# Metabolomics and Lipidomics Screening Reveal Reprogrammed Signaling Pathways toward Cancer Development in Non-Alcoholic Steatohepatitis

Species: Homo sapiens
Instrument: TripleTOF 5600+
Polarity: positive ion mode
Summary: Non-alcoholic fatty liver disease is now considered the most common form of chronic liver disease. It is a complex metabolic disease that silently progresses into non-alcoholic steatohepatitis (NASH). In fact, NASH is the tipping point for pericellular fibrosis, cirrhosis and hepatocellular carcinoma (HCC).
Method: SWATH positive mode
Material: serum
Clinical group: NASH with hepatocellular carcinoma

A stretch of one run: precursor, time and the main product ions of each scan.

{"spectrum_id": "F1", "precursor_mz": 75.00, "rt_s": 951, "mz": [53.0035, 53.0387, 58.0668, 59.0498, 60.0425, 60.0547, 61.0271, 61.0416, 65.0384, 69.0445, 70.0684, 72.0813, 72.9351], "RelativeIntensity": [16, 9, 7, 100, 5, 4, 11, 6, 6, 27, 11, 4, 4]}

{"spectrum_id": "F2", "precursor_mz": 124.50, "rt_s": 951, "mz": [58.0652, 59.0500, 59.0722, 65.0400, 72.0822, 73.0646, 77.0393, 93.0574, 108.0827, 114.0918, 118.0863, 119.0888, 121.0292, 122.0980], "RelativeIntensity": [64, 27, 13, 17, 8, 8, 9, 15, 7, 18, 100, 13, 11, 8]}

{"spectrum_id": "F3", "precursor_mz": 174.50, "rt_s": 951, "mz": [73.0625, 93.0667, 107.0501, 115.0510, 128.0603, 130.0653, 135.0442, 135.0978, 149.0217, 157.0979, 158.1543, 162.1094, 163.0381, 171.1442], "RelativeIntensity": [17, 15, 21, 14, 19, 16, 26, 24, 56, 24, 100, 20, 19, 16]}

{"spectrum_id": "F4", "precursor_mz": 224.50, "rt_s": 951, "mz": [73.0642, 91.0562, 119.0835, 145.1040, 149.0235, 151.1128, 155.1421, 158.0270, 159.0666, 165.0562, 205.1588, 211.1344, 214.2558, 220.1829], "RelativeIntensity": [22, 23, 24, 23, 100, 71, 25, 21, 45, 21, 74, 36, 32, 29]}

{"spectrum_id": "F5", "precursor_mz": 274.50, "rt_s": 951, "mz": [57.0691, 81.0697, 88.0744, 95.0847, 106.0847, 133.1004, 149.0236, 150.0270, 193.1212, 205.0857, 227.2012, 256.3020, 270.2473, 270.2846], "RelativeIntensity": [5, 4, 10, 5, 17, 4, 100, 15, 4, 6, 13, 16, 5, 4]}

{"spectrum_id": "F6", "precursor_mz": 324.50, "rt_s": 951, "mz": [95.0837, 121.0996, 133.0972, 277.2179, 279.2339, 280.2354, 295.2289, 297.2433, 307.2493, 310.2393, 311.2157, 312.3264, 313.2243, 314.3455], "RelativeIntensity": [6, 6, 6, 6, 100, 25, 15, 22, 7, 14, 6, 7, 11, 7]}

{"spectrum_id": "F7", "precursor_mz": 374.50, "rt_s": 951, "mz": [85.0274, 149.0231, 311.2183, 351.1945, 353.2097, 354.2120, 355.2099, 358.2955, 359.3075, 365.2802, 367.2440, 370.2964, 371.2988, 372.3048], "RelativeIntensity": [20, 12, 5, 7, 47, 13, 8, 9, 5, 6, 5, 100, 30, 11]}

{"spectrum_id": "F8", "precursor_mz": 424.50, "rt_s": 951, "mz": [119.0859, 120.0889, 135.0802, 157.1229, 281.1383, 405.2332, 407.2962, 408.3065, 409.1619, 409.2881, 415.2129, 416.2150, 417.2150, 419.2271], "RelativeIntensity": [100, 11, 32, 9, 14, 10, 21, 12, 14, 8, 77, 24, 15, 8]}

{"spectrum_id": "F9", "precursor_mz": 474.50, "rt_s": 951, "mz": [126.0214, 184.0736, 208.0624, 339.2680, 341.0193, 440.3333, 453.1689, 454.1736, 455.1682, 463.2458, 464.2839, 465.2898, 466.2839, 468.3094], "RelativeIntensity": [8, 38, 7, 11, 6, 13, 62, 23, 11, 7, 100, 39, 13, 19]}

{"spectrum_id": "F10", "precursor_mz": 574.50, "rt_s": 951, "mz": [339.2699, 464.2831, 465.2888, 466.2874, 482.2941, 483.1223, 483.2984, 499.3213, 500.3072, 501.3082, 517.3301, 518.3369, 542.1953, 560.2034], "RelativeIntensity": [6, 100, 40, 14, 25, 10, 9, 7, 16, 5, 14, 5, 12, 9]}

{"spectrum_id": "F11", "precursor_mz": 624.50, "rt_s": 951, "mz": [464.2831, 484.1250, 502.2357, 504.2703, 520.2467, 521.2482, 522.2456, 538.2591, 597.2832, 598.2867, 610.1810, 616.1666, 617.1654, 618.2046], "RelativeIntensity": [24, 25, 39, 32, 100, 32, 23, 55, 67, 25, 28, 74, 35, 45]}

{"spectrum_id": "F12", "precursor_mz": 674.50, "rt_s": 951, "mz": [542.2249, 558.2043, 559.2059, 560.2017, 576.2087, 577.2222, 654.3765, 656.1747, 657.3331, 659.2751, 659.3401, 661.2596, 661.3671, 669.2797], "RelativeIntensity": [42, 100, 29, 35, 44, 18, 20, 19, 21, 24, 17, 19, 24, 22]}

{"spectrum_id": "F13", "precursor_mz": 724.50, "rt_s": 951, "mz": [409.1602, 437.1952, 701.3744, 702.3571, 705.3188, 705.4213, 706.4356, 707.4273, 709.3639, 710.4621, 711.4277, 712.3526, 713.2831, 717.2323], "RelativeIntensity": [66, 54, 65, 55, 67, 100, 59, 84, 77, 87, 82, 56, 77, 89]}

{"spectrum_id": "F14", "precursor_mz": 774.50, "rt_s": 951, "mz": [437.1932, 558.2087, 678.1522, 694.1289, 750.4606, 751.4376, 752.0920, 752.4116, 758.2129, 763.3909, 764.3453, 765.3763, 768.0584, 769.3087], "RelativeIntensity": [75, 52, 52, 95, 57, 64, 100, 61, 59, 61, 58, 64, 56, 60]}

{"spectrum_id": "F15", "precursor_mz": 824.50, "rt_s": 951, "mz": [558.2027, 694.1318, 806.5555, 808.5967, 809.4028, 812.0351, 812.5414, 813.5242, 816.5540, 818.4152, 819.4451, 820.5314, 821.5267, 822.3731], "RelativeIntensity": [48, 98, 93, 57, 47, 51, 57, 50, 100, 66, 56, 68, 47, 60]}

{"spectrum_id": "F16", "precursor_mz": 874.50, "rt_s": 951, "mz": [453.1714, 694.1285, 696.1171, 850.4904, 851.4265, 855.4323, 857.5231, 858.4564, 860.5759, 861.4554, 861.5553, 863.4189, 868.4764, 872.5144], "RelativeIntensity": [85, 54, 54, 63, 52, 61, 100, 53, 73, 52, 61, 57, 54, 52]}

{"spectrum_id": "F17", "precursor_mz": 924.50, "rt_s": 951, "mz": [464.2803, 558.2097, 597.2802, 598.2964, 616.1810, 694.1340, 900.5852, 901.4267, 905.4321, 905.6605, 912.4331, 918.5275, 920.3582, 922.5459], "RelativeIntensity": [38, 30, 100, 35, 26, 55, 35, 36, 27, 29, 36, 27, 28, 29]}

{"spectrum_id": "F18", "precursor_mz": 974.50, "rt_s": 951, "mz": [464.2848, 482.2920, 694.1348, 696.1133, 956.5355, 957.5981, 959.9825, 960.2352, 961.4528, 962.8940, 965.5410, 967.5507, 969.5563, 970.4590], "RelativeIntensity": [100, 75, 43, 33, 38, 33, 47, 35, 33, 38, 33, 67, 40, 44]}

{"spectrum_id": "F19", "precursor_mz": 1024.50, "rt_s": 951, "mz": [416.2234, 464.2840, 538.2554, 598.1652, 616.1776, 694.1300, 1000.6111, 1001.6231, 1005.6166, 1007.6742, 1014.3912, 1014.7497, 1017.3335, 1021.5820], "RelativeIntensity": [57, 78, 63, 69, 85, 76, 72, 59, 64, 55, 59, 52, 63, 100]}

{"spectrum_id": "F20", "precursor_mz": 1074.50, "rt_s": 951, "mz": [416.2182, 464.2820, 981.5818, 999.6398, 1050.4934, 1051.8092, 1052.5072, 1053.6019, 1057.4806, 1060.6520, 1061.5176, 1063.4677, 1065.7939, 1069.8367], "RelativeIntensity": [56, 54, 52, 59, 55, 72, 62, 54, 77, 56, 100, 65, 65, 61]}

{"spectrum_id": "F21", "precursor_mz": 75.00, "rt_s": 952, "mz": [53.0027, 53.0405, 56.0516, 58.8689, 59.0507, 60.0460, 60.0813, 61.0405, 69.0446, 70.0645, 72.0458, 72.0833], "RelativeIntensity": [7, 5, 4, 3, 100, 5, 5, 7, 19, 5, 8, 4]}

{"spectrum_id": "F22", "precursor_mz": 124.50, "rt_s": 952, "mz": [58.0289, 58.0641, 59.0484, 59.0703, 65.0380, 70.0633, 72.0799, 73.0644, 77.0386, 80.0480, 91.0533, 108.0807, 118.0849, 121.0276], "RelativeIntensity": [13, 100, 34, 18, 22, 21, 22, 30, 14, 13, 14, 14, 89, 14]}

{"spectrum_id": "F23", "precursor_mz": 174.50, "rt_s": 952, "mz": [69.0699, 77.0384, 105.0328, 107.0819, 133.0638, 135.0424, 135.1066, 149.0233, 152.1290, 158.0957, 158.1534, 162.1117, 163.0384, 169.0696], "RelativeIntensity": [21, 19, 23, 19, 25, 45, 27, 100, 29, 20, 86, 31, 21, 29]}

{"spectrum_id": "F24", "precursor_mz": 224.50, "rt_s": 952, "mz": [73.0644, 81.0702, 91.0542, 93.0702, 95.0839, 145.0992, 149.0233, 151.1110, 159.0659, 205.1594, 214.2517, 217.1084, 220.1778, 222.1124], "RelativeIntensity": [29, 27, 35, 22, 32, 30, 100, 70, 43, 88, 34, 26, 38, 23]}

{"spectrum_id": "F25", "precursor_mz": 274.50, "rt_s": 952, "mz": [57.0706, 67.0542, 81.0704, 88.0762, 106.0876, 121.0288, 147.1201, 149.0244, 150.0259, 201.0526, 205.0884, 227.2029, 256.3022, 270.2434], "RelativeIntensity": [4, 4, 4, 9, 17, 4, 4, 100, 14, 3, 6, 11, 11, 4]}

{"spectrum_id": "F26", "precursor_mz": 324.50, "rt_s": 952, "mz": [173.1414, 261.2241, 277.2192, 279.2333, 280.2355, 295.2254, 297.2421, 301.1472, 307.2480, 310.2375, 312.3270, 313.2224, 314.3412, 317.1239], "RelativeIntensity": [6, 9, 8, 100, 26, 13, 23, 7, 10, 13, 14, 8, 7, 8]}

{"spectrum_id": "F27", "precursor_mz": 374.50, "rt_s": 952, "mz": [85.0281, 105.0688, 149.0208, 311.2247, 351.1929, 353.2094, 354.2130, 355.2123, 358.2956, 365.2736, 367.2437, 370.2955, 371.2986, 372.3052], "RelativeIntensity": [13, 5, 12, 9, 9, 52, 13, 10, 9, 7, 6, 100, 31, 7]}

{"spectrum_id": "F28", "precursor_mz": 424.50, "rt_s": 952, "mz": [119.0852, 120.0872, 135.0806, 147.0671, 281.1382, 387.1797, 407.2967, 408.2987, 409.1631, 413.2836, 415.2091, 416.2117, 417.2087, 421.2391], "RelativeIntensity": [100, 14, 30, 6, 13, 6, 24, 10, 13, 7, 83, 30, 13, 7]}

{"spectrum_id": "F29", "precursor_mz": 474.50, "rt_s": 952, "mz": [184.0740, 201.1649, 339.2713, 440.3301, 445.1187, 453.1685, 454.1733, 455.1718, 461.2305, 464.2850, 465.2874, 466.2861, 467.2873, 468.3102], "RelativeIntensity": [48, 7, 8, 12, 7, 67, 28, 14, 7, 100, 40, 12, 7, 21]}

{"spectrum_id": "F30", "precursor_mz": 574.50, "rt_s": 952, "mz": [339.2704, 464.2845, 465.2897, 466.2877, 482.2966, 483.1237, 483.3004, 499.3238, 500.3086, 517.3344, 542.1940, 543.1990, 556.2835, 560.2078], "RelativeIntensity": [6, 100, 46, 11, 24, 7, 8, 6, 14, 13, 12, 6, 6, 11]}

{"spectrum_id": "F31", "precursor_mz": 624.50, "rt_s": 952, "mz": [484.1290, 502.2427, 503.2409, 504.2784, 520.2524, 521.2560, 522.2617, 538.2632, 584.1436, 610.1910, 616.1702, 617.1802, 618.2039, 619.2158], "RelativeIntensity": [31, 34, 19, 36, 98, 45, 21, 52, 19, 22, 100, 37, 49, 18]}

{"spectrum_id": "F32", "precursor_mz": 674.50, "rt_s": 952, "mz": [301.1552, 429.0884, 465.3014, 542.2296, 558.2053, 559.2092, 560.2077, 576.2146, 653.3424, 656.1603, 657.3441, 659.2686, 661.2609, 661.3806], "RelativeIntensity": [15, 15, 24, 39, 100, 39, 21, 32, 14, 13, 22, 28, 14, 17]}

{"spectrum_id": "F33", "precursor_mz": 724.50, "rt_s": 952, "mz": [184.0755, 704.4069, 705.4183, 706.4421, 707.3884, 709.4252, 710.4368, 711.4483, 712.2650, 716.3791, 717.2249, 718.3506, 719.2796, 722.4851], "RelativeIntensity": [46, 40, 85, 41, 46, 43, 37, 52, 37, 50, 100, 39, 44, 39]}

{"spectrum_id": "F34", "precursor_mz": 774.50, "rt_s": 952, "mz": [437.1957, 453.1675, 454.1764, 604.4251, 678.1556, 694.1250, 752.0850, 760.2322, 761.2521, 764.3650, 768.0683, 768.4819, 770.0590, 772.5456], "RelativeIntensity": [100, 81, 38, 42, 41, 45, 83, 45, 66, 52, 53, 46, 53, 52]}

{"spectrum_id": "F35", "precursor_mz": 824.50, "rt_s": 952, "mz": [453.1721, 678.1412, 694.1241, 696.1266, 752.0837, 803.3899, 805.4282, 806.5587, 808.3732, 811.3779, 812.5422, 816.5872, 819.4299, 820.4660], "RelativeIntensity": [41, 50, 100, 44, 40, 34, 47, 63, 34, 33, 38, 41, 36, 41]}

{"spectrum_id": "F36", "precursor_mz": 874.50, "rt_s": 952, "mz": [453.1617, 694.1268, 850.4619, 851.4862, 854.1503, 855.5373, 856.5503, 858.5615, 860.5825, 861.5505, 863.9966, 867.9779, 868.5312, 869.5203], "RelativeIntensity": [100, 52, 60, 49, 52, 60, 67, 81, 72, 49, 49, 55, 70, 64]}

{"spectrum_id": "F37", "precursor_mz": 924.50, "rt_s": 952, "mz": [597.2878, 694.1244, 901.9443, 902.6068, 903.9390, 905.5908, 911.0055, 911.9802, 915.5758, 919.4290, 919.9476, 920.1746, 921.5250, 922.4910], "RelativeIntensity": [99, 76, 100, 65, 77, 82, 65, 59, 71, 58, 81, 63, 77, 59]}

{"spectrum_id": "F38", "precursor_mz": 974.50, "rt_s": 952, "mz": [416.2142, 464.2840, 465.2901, 482.2976, 558.2065, 694.1271, 952.4789, 959.9226, 960.5428, 961.4444, 965.5528, 966.5289, 969.3146, 969.5189], "RelativeIntensity": [56, 100, 56, 61, 54, 59, 75, 82, 52, 60, 96, 51, 69, 73]}

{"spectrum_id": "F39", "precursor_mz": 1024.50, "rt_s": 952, "mz": [538.2578, 598.1662, 694.1223, 702.3384, 1000.6384, 1001.6049, 1002.3205, 1002.6063, 1006.7490, 1008.9106, 1012.5363, 1012.9446, 1017.4939, 1019.8817], "RelativeIntensity": [61, 100, 89, 60, 79, 60, 75, 79, 58, 60, 58, 62, 70, 68]}

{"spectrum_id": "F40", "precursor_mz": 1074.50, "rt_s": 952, "mz": [416.2123, 520.2540, 576.2161, 981.5893, 999.5887, 1051.8418, 1052.9423, 1054.5658, 1055.5686, 1058.2278, 1061.0502, 1061.5472, 1063.5720, 1071.1322], "RelativeIntensity": [98, 80, 78, 81, 100, 79, 84, 70, 77, 70, 93, 84, 80, 87]}

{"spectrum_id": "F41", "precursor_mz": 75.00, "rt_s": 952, "mz": [53.0003, 53.0372, 56.0474, 58.0651, 59.0483, 60.0472, 60.0789, 61.0333, 63.9969, 69.0425, 70.0594, 72.0781, 73.0676], "RelativeIntensity": [14, 9, 10, 5, 100, 9, 7, 6, 4, 18, 11, 7, 10]}

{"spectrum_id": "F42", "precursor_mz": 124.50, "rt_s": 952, "mz": [56.0483, 58.0642, 59.0481, 59.0705, 65.0381, 72.0803, 73.0647, 77.0384, 81.0650, 108.0801, 115.0566, 118.0858, 120.0782, 121.0324], "RelativeIntensity": [11, 76, 27, 24, 19, 11, 24, 11, 12, 14, 13, 100, 14, 12]}

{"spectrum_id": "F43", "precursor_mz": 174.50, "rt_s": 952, "mz": [65.0401, 73.0636, 93.0636, 95.0844, 130.0678, 135.0430, 135.1041, 136.0352, 149.0226, 151.1128, 158.1526, 162.1111, 163.0395, 171.1153], "RelativeIntensity": [25, 26, 26, 35, 30, 50, 26, 30, 77, 23, 100, 38, 28, 34]}

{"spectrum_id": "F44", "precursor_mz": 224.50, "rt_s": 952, "mz": [95.0869, 129.0678, 149.0244, 151.1128, 155.1444, 159.0662, 165.0548, 205.1597, 206.1668, 207.1690, 208.1729, 211.1741, 214.2543, 220.1842], "RelativeIntensity": [19, 19, 68, 52, 20, 30, 36, 100, 19, 22, 21, 19, 37, 30]}

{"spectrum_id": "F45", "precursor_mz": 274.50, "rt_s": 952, "mz": [57.0703, 81.0698, 88.0762, 95.0862, 106.0871, 149.0227, 150.0249, 201.0466, 205.0853, 227.1978, 256.2994, 261.2204, 268.2573, 270.2460], "RelativeIntensity": [5, 4, 11, 5, 19, 100, 9, 5, 6, 16, 15, 4, 4, 7]}

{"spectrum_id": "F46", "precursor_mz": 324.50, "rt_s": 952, "mz": [95.0837, 133.0986, 261.2190, 277.2131, 279.2315, 280.2341, 295.2245, 297.2427, 302.3026, 307.2436, 310.2342, 311.2404, 312.3248, 313.2196], "RelativeIntensity": [9, 10, 10, 9, 100, 27, 16, 18, 20, 8, 19, 8, 10, 9]}

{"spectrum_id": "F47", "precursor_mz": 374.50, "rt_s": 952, "mz": [85.0277, 105.0689, 135.1084, 149.0225, 351.1962, 353.2079, 354.2133, 355.2057, 358.2946, 365.2783, 370.2971, 371.2279, 371.3001, 372.3065], "RelativeIntensity": [15, 6, 6, 11, 11, 64, 17, 14, 9, 9, 100, 5, 31, 12]}

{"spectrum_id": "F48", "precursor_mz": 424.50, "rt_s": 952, "mz": [119.0854, 120.0897, 135.0808, 147.0647, 157.1211, 281.1425, 387.1854, 403.1975, 407.2992, 408.2982, 409.1623, 415.2112, 416.2161, 417.2088], "RelativeIntensity": [100, 9, 38, 9, 10, 11, 13, 8, 35, 14, 9, 96, 36, 10]}

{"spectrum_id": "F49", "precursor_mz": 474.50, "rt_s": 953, "mz": [126.0218, 184.0737, 339.2718, 440.3276, 445.1225, 453.1688, 454.1718, 455.1691, 461.2416, 464.2849, 465.2880, 466.2911, 468.3115, 469.3086], "RelativeIntensity": [8, 44, 11, 15, 7, 67, 23, 15, 8, 100, 42, 13, 19, 10]}

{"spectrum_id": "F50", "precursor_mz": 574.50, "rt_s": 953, "mz": [339.2707, 464.2840, 465.2900, 466.2858, 482.2961, 483.1199, 483.3013, 499.3236, 500.3098, 501.3132, 517.3333, 518.3361, 542.1969, 560.2051], "RelativeIntensity": [5, 100, 44, 14, 24, 10, 8, 6, 14, 5, 13, 5, 11, 10]}

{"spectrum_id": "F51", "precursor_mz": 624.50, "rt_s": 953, "mz": [464.2810, 484.1268, 486.2650, 502.2397, 504.2726, 520.2487, 521.2498, 522.2515, 538.2610, 610.1828, 616.1706, 617.1678, 618.2079, 619.2073], "RelativeIntensity": [34, 28, 23, 40, 33, 99, 30, 22, 48, 26, 100, 38, 44, 22]}

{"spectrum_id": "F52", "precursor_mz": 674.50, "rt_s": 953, "mz": [465.3018, 520.2460, 538.2659, 542.2296, 558.2020, 559.2020, 560.2075, 576.2141, 577.2140, 618.2205, 656.1625, 657.3234, 659.2813, 661.2480], "RelativeIntensity": [18, 21, 17, 43, 100, 37, 39, 47, 17, 18, 17, 19, 20, 17]}

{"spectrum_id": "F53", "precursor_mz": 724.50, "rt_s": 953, "mz": [184.0743, 437.1925, 701.2534, 701.3947, 702.3778, 705.4283, 710.4126, 713.3702, 714.2864, 715.2446, 715.3259, 716.2231, 717.2389, 719.2126], "RelativeIntensity": [52, 100, 78, 63, 58, 51, 68, 62, 68, 80, 67, 62, 83, 49]}

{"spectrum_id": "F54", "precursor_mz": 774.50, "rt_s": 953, "mz": [437.1942, 453.1657, 694.1424, 752.0808, 754.0875, 757.3132, 758.2289, 759.2357, 760.2283, 765.3974, 768.0641, 769.0441, 770.0731, 772.5432], "RelativeIntensity": [46, 100, 55, 65, 42, 38, 49, 61, 40, 38, 50, 46, 45, 43]}

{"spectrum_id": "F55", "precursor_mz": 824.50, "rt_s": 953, "mz": [453.1682, 558.2020, 678.1559, 694.1322, 806.5720, 807.4062, 808.3997, 812.5377, 814.5604, 816.5635, 817.4497, 818.4041, 820.5024, 822.7679], "RelativeIntensity": [62, 47, 61, 100, 52, 50, 55, 39, 45, 38, 37, 48, 36, 41]}

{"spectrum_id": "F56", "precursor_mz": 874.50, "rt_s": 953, "mz": [453.1635, 556.2763, 694.1218, 752.0970, 852.5098, 853.2394, 856.5336, 857.3563, 859.5109, 861.5821, 865.5347, 867.3867, 871.4753, 872.5324], "RelativeIntensity": [94, 75, 75, 60, 83, 66, 91, 100, 67, 65, 81, 72, 70, 77]}

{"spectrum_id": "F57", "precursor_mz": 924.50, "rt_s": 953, "mz": [597.2986, 694.1284, 901.9665, 903.3950, 903.9442, 904.6122, 906.2477, 906.3391, 907.2386, 907.4697, 910.5853, 916.3216, 917.8997, 921.5338], "RelativeIntensity": [100, 40, 41, 43, 56, 40, 33, 55, 32, 43, 35, 47, 38, 53]}

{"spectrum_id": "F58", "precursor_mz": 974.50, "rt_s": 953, "mz": [464.2844, 482.2921, 500.2990, 678.1686, 826.0095, 951.4960, 951.6107, 952.5732, 959.6141, 963.4094, 964.1656, 965.2868, 966.5226, 970.5843], "RelativeIntensity": [100, 43, 50, 49, 43, 53, 44, 48, 69, 44, 43, 52, 73, 52]}

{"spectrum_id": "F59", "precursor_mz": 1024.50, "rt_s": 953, "mz": [416.2094, 464.2861, 598.1563, 678.1388, 694.1274, 1000.6295, 1002.7202, 1003.8766, 1004.5112, 1012.5344, 1014.8552, 1020.7852, 1021.4922, 1022.4208], "RelativeIntensity": [60, 48, 100, 46, 63, 48, 59, 59, 52, 66, 46, 49, 49, 52]}

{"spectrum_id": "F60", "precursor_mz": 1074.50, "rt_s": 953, "mz": [416.2165, 464.2816, 582.2044, 597.2856, 982.5760, 999.6140, 1052.3678, 1053.5975, 1054.7722, 1060.5507, 1063.5599, 1065.4463, 1067.4752, 1068.4200], "RelativeIntensity": [70, 100, 61, 64, 59, 85, 67, 89, 59, 57, 59, 61, 79, 77]}
